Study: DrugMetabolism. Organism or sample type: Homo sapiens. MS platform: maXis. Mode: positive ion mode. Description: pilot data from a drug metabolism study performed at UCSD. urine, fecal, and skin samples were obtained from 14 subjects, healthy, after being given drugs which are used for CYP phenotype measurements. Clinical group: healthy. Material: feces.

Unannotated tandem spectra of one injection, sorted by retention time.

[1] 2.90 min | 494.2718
m/z (Th)	Rel. Int.
494.273	100
177.107	46
221.135	27
133.083	24
155.098	22
89.053	14
175.072	13
284.031	13
102.064	12
443.197	10
303.027	10
375.212	10
124.081	9
254.001	9
372.100	9
408.501	9
492.254	8
345.121	8

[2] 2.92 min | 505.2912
m/z (Th)	Rel. Int.
295.048	100
313.060	50
267.053	18
285.062	15
459.130	13
296.053	10
314.064	9
144.075	6
316.045	6
249.048	6
188.099	6
297.055	5
179.004	5
89.061	5
295.099	5
197.011	5
298.021	4
286.073	4

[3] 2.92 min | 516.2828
m/z (Th)	Rel. Int.
516.281	100
133.085	32
230.069	29
513.265	28
89.055	22
283.028	20
233.078	19
146.095	16
177.113	16
211.099	14
275.042	13
203.147	12
200.076	12
310.214	12
484.280	12
230.143	11
145.076	10
199.126	10

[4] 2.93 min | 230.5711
m/z (Th)	Rel. Int.
105.030	100
197.010	26
207.053	25
179.000	25
145.014	18
215.024	17
160.988	16
150.060	16
163.025	14
149.057	14
225.066	11
181.035	9
106.033	8
208.057	4
151.065	4
202.020	3
147.978	3
93.065	3

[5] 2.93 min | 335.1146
m/z (Th)	Rel. Int.
230.070	100
105.030	5
207.052	5
231.072	4
197.013	3
267.051	3
295.049	2
285.064	2
225.062	2
178.999	2
232.069	2
149.058	1
249.043	1
313.059	1
160.987	1
257.127	1

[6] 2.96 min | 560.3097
m/z (Th)	Rel. Int.
560.312	100
133.083	36
337.101	18
177.108	16
557.302	15
89.056	13
338.119	12
117.082	12
233.076	11
155.096	10
120.078	10
221.132	10
415.113	10
243.149	9
455.650	8
557.806	8
505.522	8
428.741	8

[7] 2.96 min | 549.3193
m/z (Th)	Rel. Int.
337.105	100
338.110	16
233.078	14
133.083	6
339.111	4
144.074	4
221.136	3
166.084	3
337.158	3
177.107	2
89.057	2
365.150	2
511.344	2
468.096	2
245.138	2
491.035	2
265.156	2
547.268	2

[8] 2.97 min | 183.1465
m/z (Th)	Rel. Int.
156.135	100
183.148	75
77.002	17
159.971	16
161.104	15
156.904	12
93.033	11
141.953	8
85.062	8
152.027	8
157.142	8
180.109	7
113.950	7
165.086	7
167.123	6

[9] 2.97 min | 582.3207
m/z (Th)	Rel. Int.
582.322	100
337.106	11
133.084	9
428.072	9
469.134	8
580.242	6
124.078	6
165.003	5
265.170	5
427.159	5
80.050	5
545.270	5
247.080	4
435.144	4
199.120	4
392.952	4
210.112	4
420.651	4

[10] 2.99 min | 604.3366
m/z (Th)	Rel. Int.
604.336	100
601.325	17
133.085	15
210.118	11
594.343	8
188.114	8
215.086	7
602.220	7
493.148	7
337.098	7
183.071	7
237.105	7
395.404	7
431.083	7
405.411	6
506.094	6
600.797	6
144.072	6

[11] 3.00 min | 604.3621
m/z (Th)	Rel. Int.
133.083	100
177.112	99
602.351	69
221.136	40
89.048	39
218.099	38
444.706	38
166.082	37
324.109	37
514.802	35
541.017	35
462.209	34
597.750	33
90.063	31
243.148	31
387.310	30
80.049	30
302.167	30

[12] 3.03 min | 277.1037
m/z (Th)	Rel. Int.
277.104	100
105.033	7
236.185	6
173.133	6
243.066	6
123.114	5
267.070	5
179.080	4
262.214	4
232.944	4
271.092	4
184.994	3
205.077	3
255.945	3
262.144	3

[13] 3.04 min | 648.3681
m/z (Th)	Rel. Int.
337.104	100
338.106	26
648.367	23
645.023	10
133.083	6
399.192	6
200.122	6
516.231	6
155.099	5
440.150	5
614.143	5
645.326	5
217.073	4
437.516	4
540.146	4
351.078	4
551.249	4
315.072	4

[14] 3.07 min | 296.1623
m/z (Th)	Rel. Int.
296.160	100
125.081	99
124.073	90
137.039	28
96.042	25
194.193	23
275.165	23
232.922	21
287.150	21
185.095	20
216.110	19
232.996	19
160.981	17
109.061	16
126.089	16
243.158	16
250.098	16
250.151	16

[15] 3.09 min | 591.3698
m/z (Th)	Rel. Int.
343.165	100
344.169	25
467.245	12
466.235	7
345.176	3
468.254	3
589.295	3
211.121	2
346.175	1
465.211	1
381.119	1
283.140	1
199.970	1
316.122	1

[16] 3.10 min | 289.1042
m/z (Th)	Rel. Int.
289.102	100
231.066	11
247.066	10
159.027	8
183.060	7
249.074	7
218.075	7
231.096	7
124.072	6
203.088	6
205.100	6
252.093	6
190.962	6
239.115	5
249.915	5
266.105	5
131.085	5
153.068	5

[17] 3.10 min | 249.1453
m/z (Th)	Rel. Int.
249.144	100
164.063	11
215.926	10
216.022	10
122.984	9
181.003	8
229.285	8
166.952	7
181.046	7
221.071	7
244.079	7
195.052	6
105.020	6
185.925	6
119.082	5
187.140	5
209.136	5

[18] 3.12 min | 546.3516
m/z (Th)	Rel. Int.
337.106	100
546.358	49
338.107	29
233.072	20
542.990	20
89.059	14
542.952	10
252.030	10
372.442	9
543.291	9
82.032	9
259.058	9
392.980	9
470.019	8
544.271	8
254.103	8
351.179	8
441.026	8

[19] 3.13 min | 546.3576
m/z (Th)	Rel. Int.
337.104	100
546.358	38
338.105	15
542.644	10
528.338	9
543.635	9
233.117	8
393.309	8
490.171	8
412.891	7
463.360	7
232.129	7
544.196	7
438.047	6
542.979	6
116.068	6
236.156	6
144.077	6

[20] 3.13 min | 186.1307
m/z (Th)	Rel. Int.
163.113	100
181.119	29
127.091	16
145.104	14
162.073	8
128.089	7
129.088	7
144.988	7
117.061	6
138.969	6
167.110	6
105.931	6
164.110	6
170.058	6
128.941	5
146.106	5
97.059	5

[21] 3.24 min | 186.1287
m/z (Th)	Rel. Int.
163.113	100
145.103	34
181.128	30
186.130	24
112.965	15
140.027	10
149.085	9
105.927	8
105.030	7
129.088	7
135.084	7
146.103	7
154.045	7
127.088	6
162.940	6
163.952	6

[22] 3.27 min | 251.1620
m/z (Th)	Rel. Int.
251.163	100
174.008	8
120.076	7
170.080	7
167.091	6
189.112	6
230.116	6
232.100	6
150.076	5
181.125	5
109.051	5
190.062	5
233.157	5
149.123	4
121.098	4
204.136	4
112.116	4
159.033	4

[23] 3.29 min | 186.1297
m/z (Th)	Rel. Int.
163.114	100
186.127	39
127.090	21
181.123	17
145.100	12
164.120	10
163.089	9
89.041	7
93.032	7
75.023	6
128.945	6
160.087	5
162.964	5
103.051	5
165.112	5
145.928	5
167.101	5
179.002	5

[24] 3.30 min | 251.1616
m/z (Th)	Rel. Int.
251.159	100
182.049	14
163.084	10
241.143	8
230.118	7
219.105	6
234.855	6
210.946	6
163.020	5
232.076	5
181.051	4
183.026	4
196.040	4
201.079	4
205.916	4
212.989	3

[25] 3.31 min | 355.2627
m/z (Th)	Rel. Int.
355.267	100
165.052	16
213.161	13
282.237	11
285.138	11
185.145	11
264.094	10
162.035	10
278.143	9
273.146	8
319.067	8
271.165	7
353.181	7
157.010	7
286.122	7
344.178	7
200.091	7
253.204	7

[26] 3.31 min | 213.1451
m/z (Th)	Rel. Int.
213.143	100
150.061	16
155.003	9
210.074	7
210.108	7
143.001	6
195.139	6
152.923	5
145.033	5
197.005	5

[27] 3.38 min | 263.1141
m/z (Th)	Rel. Int.
261.111	100
263.115	34
251.153	3
106.031	2
255.127	2

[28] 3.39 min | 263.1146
m/z (Th)	Rel. Int.
261.109	100
263.112	33
261.059	3
124.036	2
241.119	2
189.972	2

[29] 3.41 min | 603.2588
m/z (Th)	Rel. Int.
365.138	100
261.111	27
366.144	21
369.196	15
180.099	14
299.136	12
387.201	12
369.225	11
480.218	10
296.107	8
261.081	7
469.177	7
148.075	7
366.974	6
291.171	6
351.183	6
215.022	5
479.156	5

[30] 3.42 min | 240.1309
m/z (Th)	Rel. Int.
163.074	100
105.030	22
117.087	12
164.077	9
123.040	3
99.076	2
106.032	2
165.080	1

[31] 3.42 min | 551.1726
m/z (Th)	Rel. Int.
331.061	100
549.400	75
295.085	33
515.197	30
333.058	27
313.095	27
313.051	25
551.174	17
516.194	16
332.062	16
261.110	11
160.990	10
277.078	10
197.013	7
175.120	7
215.021	6
314.055	6
311.158	6

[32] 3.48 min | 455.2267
m/z (Th)	Rel. Int.
455.230	100
285.128	18
357.271	17
165.086	9
248.823	9
396.997	9
178.084	9
224.181	9
147.043	8
229.091	8
300.127	7
225.178	7
292.156	7
325.094	7
412.974	7
147.120	7
86.094	6
311.085	6

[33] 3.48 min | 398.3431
m/z (Th)	Rel. Int.
398.343	100
189.116	7
245.149	7
380.227	7
316.250	7
105.030	6
357.106	6
318.167	6
339.109	6
379.752	6
337.104	5
292.194	5
315.162	5
367.008	5
115.961	5
232.102	5
149.060	5
271.111	5

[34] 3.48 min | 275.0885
m/z (Th)	Rel. Int.
275.088	100
125.059	11
226.970	9
119.073	8
183.094	8
257.055	8
112.074	7
239.113	7
181.027	6
204.936	6
127.885	5
257.189	5

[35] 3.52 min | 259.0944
m/z (Th)	Rel. Int.
259.093	100
139.074	3

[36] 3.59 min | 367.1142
m/z (Th)	Rel. Int.
365.134	100
367.115	63
250.110	6
298.266	6
315.135	6
348.703	6
365.221	6
352.254	5
199.047	5
257.155	5
350.195	5
365.078	5
259.025	5
362.158	5
319.191	4
294.163	4
345.174	4
347.162	4

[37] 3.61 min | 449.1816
m/z (Th)	Rel. Int.
449.177	100
447.249	8
333.088	8
241.143	7
201.091	7
415.294	6
429.252	6
304.161	6
415.242	6
205.074	6
311.004	6
131.088	6
404.271	6
298.124	5
341.247	5
173.001	5
253.180	5
338.104	5

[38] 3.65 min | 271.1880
m/z (Th)	Rel. Int.
271.189	100
233.130	12
223.117	11
159.075	10
195.049	8
187.138	8
254.119	8
81.065	7
123.108	7
256.120	7
269.087	7
104.941	7
163.022	7
211.094	7
241.112	7
224.102	6
159.106	6
213.100	6

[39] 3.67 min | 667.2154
m/z (Th)	Rel. Int.
353.100	100
337.104	42
354.101	16
338.106	9
171.097	2
568.257	2
293.050	2
393.217	2
536.091	2
490.328	2
601.145	2
300.141	2
355.109	2
255.026	2
583.455	2
584.258	2
584.648	2
261.110	2

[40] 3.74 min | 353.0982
m/z (Th)	Rel. Int.
353.102	100
351.207	8
248.054	7
198.070	6
205.086	5
143.081	5
105.056	4
189.125	4
286.090	4
311.067	4
343.053	4
153.089	4
235.116	4
305.012	4
173.019	4
254.182	3

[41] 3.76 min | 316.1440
m/z (Th)	Rel. Int.
149.058	100
180.101	41
150.059	11
303.170	10
204.033	9
222.047	8
124.071	6
131.047	6
203.011	5
159.093	5
255.163	4
120.075	4
230.083	4
207.055	4
296.265	4
105.028	3
143.102	3
229.088	3

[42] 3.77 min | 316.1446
m/z (Th)	Rel. Int.
149.058	100
180.101	43
303.169	23
150.062	16
105.031	16
240.056	15
124.072	9
136.015	8
120.076	6
143.133	6
245.214	5
271.072	5
307.202	5
222.058	5
134.109	5
256.268	5
149.014	4
166.109	4

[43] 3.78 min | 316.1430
m/z (Th)	Rel. Int.
149.058	100
180.100	17
150.061	10
303.166	9
316.146	6
263.240	6
222.050	6
181.097	4
204.029	3
261.149	3
236.123	3
237.036	3
255.099	3
240.051	3
289.038	3
314.123	3
165.167	2
169.058	2

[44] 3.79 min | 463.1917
m/z (Th)	Rel. Int.
463.194	100
280.306	8
257.196	8
452.080	8
366.011	7
434.686	7
203.078	7
309.677	7
329.223	6
305.850	6
181.022	6
183.061	6
289.170	6
166.081	5
276.199	5
348.124	5
309.171	5
315.161	5

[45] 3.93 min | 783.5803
m/z (Th)	Rel. Int.
391.284	100
373.272	60
355.260	29
392.289	26
374.275	23
781.323	19
309.261	16
356.269	9
310.259	7
744.349	6
337.251	5
375.286	5
213.159	4
357.277	4
722.317	3
215.178	3
721.301	3
338.259	3

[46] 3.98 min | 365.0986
m/z (Th)	Rel. Int.
365.103	100
222.171	13
353.180	13
163.071	12
151.086	10
180.991	10
351.185	10
239.138	10
253.087	10
301.104	10
124.071	9
285.153	9
344.146	9
224.195	8
235.067	8
243.097	8
361.668	8
263.079	8

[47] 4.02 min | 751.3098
m/z (Th)	Rel. Int.
437.193	100
438.199	28
439.208	11
535.306	7
645.029	6
364.703	6
686.282	6
356.106	6
388.162	5
412.154	5
733.282	5
657.104	5
741.170	5
399.688	5
129.050	5
507.018	5
581.603	4
584.753	4

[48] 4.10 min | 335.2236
m/z (Th)	Rel. Int.
335.221	100
277.213	17
266.130	12
325.240	12
83.080	11
275.195	10
289.151	8
316.124	8
333.206	8
287.186	8
294.254	7
254.138	7
294.957	7

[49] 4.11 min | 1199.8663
m/z (Th)	Rel. Int.
415.282	100
807.574	89
808.577	40
416.286	24
809.580	13
433.292	10
417.288	3
434.297	2
608.922	2
608.422	2
810.581	2
357.277	1
609.430	1

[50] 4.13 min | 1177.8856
m/z (Th)	Rel. Int.
357.279	100
785.593	89
786.596	47
375.290	25
358.282	23
787.600	13
376.293	7
767.583	6
339.267	5
393.300	4
768.585	3
359.285	3
788.601	2
769.587	1
215.180	1
340.273	1
243.209	1

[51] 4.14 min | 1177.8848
m/z (Th)	Rel. Int.
785.592	100
357.279	97
786.594	50
358.283	24
375.290	23
787.599	13
376.293	7
767.582	6
339.270	5
393.300	4
359.284	4
768.583	3
788.604	2
783.576	2
340.272	1
215.180	1
394.307	1
247.169	1

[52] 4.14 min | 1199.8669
m/z (Th)	Rel. Int.
807.574	100
415.282	91
808.574	54
416.285	29
413.264	18
809.580	12
433.291	7
805.561	6
434.296	4
414.270	4
823.538	3
810.577	3
411.341	2
805.089	2
787.587	2
417.285	2
607.407	2
416.231	2

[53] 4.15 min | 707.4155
m/z (Th)	Rel. Int.
149.057	100
315.122	15
150.061	11
316.126	3
357.280	3
409.055	2
334.096	1
105.029	1
407.057	1

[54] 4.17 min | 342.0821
m/z (Th)	Rel. Int.
283.026	100
149.057	98
105.030	94
342.083	29
265.015	21
239.001	16
284.031	14
150.060	11
106.033	11
340.113	10
285.025	7
281.032	7
267.014	7
163.078	6
220.987	5
212.987	5
266.018	5
182.975	4

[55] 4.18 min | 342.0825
m/z (Th)	Rel. Int.
105.030	100
283.024	93
149.058	84
265.015	22
238.997	18
285.025	13
150.061	12
163.072	12
342.082	10
284.031	10
281.033	8
194.977	7
340.115	7
106.035	7
212.985	7
306.038	6
220.988	5
149.028	5

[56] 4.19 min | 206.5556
m/z (Th)	Rel. Int.
105.031	100
195.048	27
197.007	18
179.001	12
160.987	8
204.059	7
174.072	7
114.954	5
200.999	5
191.119	4
196.948	4
132.090	4
165.124	4
178.979	4
150.128	4
182.968	3

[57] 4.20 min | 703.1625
m/z (Th)	Rel. Int.
407.057	100
389.044	43
408.058	21
409.057	19
393.270	7
703.165	6
410.058	6
392.053	5
267.045	4
337.110	4
228.116	4
391.039	4
511.179	4
149.056	3
389.196	3
160.988	3
701.358	3
407.173	3

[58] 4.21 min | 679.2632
m/z (Th)	Rel. Int.
365.136	100
337.105	64
366.144	20
338.106	17
677.444	9
155.096	7
422.064	7
190.116	6
440.019	6
617.040	6
656.107	6
367.144	6
368.304	6
567.055	6
181.107	5
337.288	5
495.001	5
369.257	5

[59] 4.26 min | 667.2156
m/z (Th)	Rel. Int.
337.104	100
338.110	17
353.101	10
339.243	3
355.223	3
351.205	2
549.126	2
351.166	2
575.314	2
634.216	2
529.229	2
289.107	2
464.134	2
470.717	2
281.191	2
391.245	2
536.823	2
537.294	2

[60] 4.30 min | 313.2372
m/z (Th)	Rel. Int.
149.057	100
173.120	18
105.031	14
293.223	12
294.214	11
279.229	10
294.173	8
311.246	8
161.095	7
269.010	7
170.154	7
293.202	7
301.672	7
295.084	6
119.081	6
145.099	6
160.986	6
195.133	6

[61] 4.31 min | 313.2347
m/z (Th)	Rel. Int.
149.057	100
313.232	98
150.057	9
237.889	9
111.041	8
165.090	7
198.133	7
137.126	6
268.168	6
293.175	6
284.924	6
278.227	6
117.999	5
233.237	5
123.106	5
261.216	5
294.253	5
311.197	5

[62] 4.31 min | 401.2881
m/z (Th)	Rel. Int.
401.288	100
384.331	10
378.001	10
308.182	9
399.303	9
377.015	9
263.974	8
331.972	7
346.998	7
348.002	6
382.141	6
144.077	6
332.218	6
365.248	6
120.064	5
332.194	5
193.136	5
237.171	5

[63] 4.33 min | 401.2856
m/z (Th)	Rel. Int.
401.289	100
399.283	6
366.997	6
399.075	5
345.156	4
215.026	4
197.011	3
327.985	3
359.029	3
261.115	3
315.978	3
351.004	3
285.066	3
115.957	3
335.223	3
120.066	3
144.938	3
264.146	2

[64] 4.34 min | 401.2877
m/z (Th)	Rel. Int.
401.288	100
356.995	7
336.992	5
115.959	4
163.070	3
248.939	3
296.297	3
366.996	3
80.919	3
340.085	3
117.991	3
172.975	3
368.981	3
345.144	3
357.983	3
331.183	2
355.976	2
399.315	2

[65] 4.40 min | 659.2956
m/z (Th)	Rel. Int.
337.106	100
343.222	98
345.187	39
344.225	33
338.106	15
656.363	13
346.184	12
244.189	11
438.004	11
657.748	9
231.110	9
657.404	8
371.089	8
530.185	7
641.490	7
357.195	7
402.175	7
581.576	7

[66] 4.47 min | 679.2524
m/z (Th)	Rel. Int.
337.104	100
365.135	62
338.109	17
366.137	14
339.112	2
367.135	2
676.399	2
676.900	1
677.406	1

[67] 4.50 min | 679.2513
m/z (Th)	Rel. Int.
337.105	100
365.136	55
338.108	15
366.136	11
379.119	3
339.111	3
676.907	3
677.399	3
367.143	2
265.136	2
676.395	2
337.189	2
654.727	2
221.137	2
576.647	2
155.101	2
591.408	2
277.101	1

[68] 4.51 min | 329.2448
m/z (Th)	Rel. Int.
329.245	100
327.249	17
95.082	8
271.238	7
149.063	7
95.010	5
272.229	5
196.148	5
289.255	5
312.250	5
234.071	4
209.049	4
231.147	4
258.857	4
265.251	4
327.337	4
189.163	4
237.224	4

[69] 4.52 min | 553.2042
m/z (Th)	Rel. Int.
553.204	100
551.320	15
551.665	8
333.088	7
431.165	4
551.574	3
550.062	3
150.061	3
389.311	3
146.097	2
527.296	2
551.379	2
177.112	2
466.022	2
159.089	2
277.103	2
106.050	2
550.252	2

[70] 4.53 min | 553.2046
m/z (Th)	Rel. Int.
553.203	100
551.319	33
551.661	18
388.304	11
106.046	10
549.987	5
431.168	5
133.085	5
389.305	5
550.672	4
193.112	4
551.402	4
89.054	4
550.638	4
333.105	4
551.562	4
404.168	3
550.329	3

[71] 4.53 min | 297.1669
m/z (Th)	Rel. Int.
297.167	100
105.028	11
278.219	11
151.148	9
191.150	9
199.025	8
151.103	8
141.088	7
263.220	7
231.206	6
277.220	6
179.142	6
245.221	6
246.008	5
95.081	5
146.095	5
189.125	5
295.208	5

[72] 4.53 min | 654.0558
m/z (Th)	Rel. Int.
654.049	100
652.390	16
337.106	7
133.083	6
338.112	6
210.114	5
89.054	5
652.048	5
254.138	4
131.070	4
122.060	4
232.127	4
144.075	3
355.218	3
365.128	3
353.177	3
646.706	3
243.146	3

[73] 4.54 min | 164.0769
m/z (Th)	Rel. Int.
105.030	100
164.077	28
106.031	8

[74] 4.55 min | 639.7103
m/z (Th)	Rel. Int.
639.709	100
365.137	35
637.715	24
297.171	20
637.370	16
638.049	13
166.090	8
163.072	8
133.083	7
232.132	7
177.112	7
291.235	7
210.111	6
331.173	6
364.224	5
146.094	5
175.093	5
276.151	4
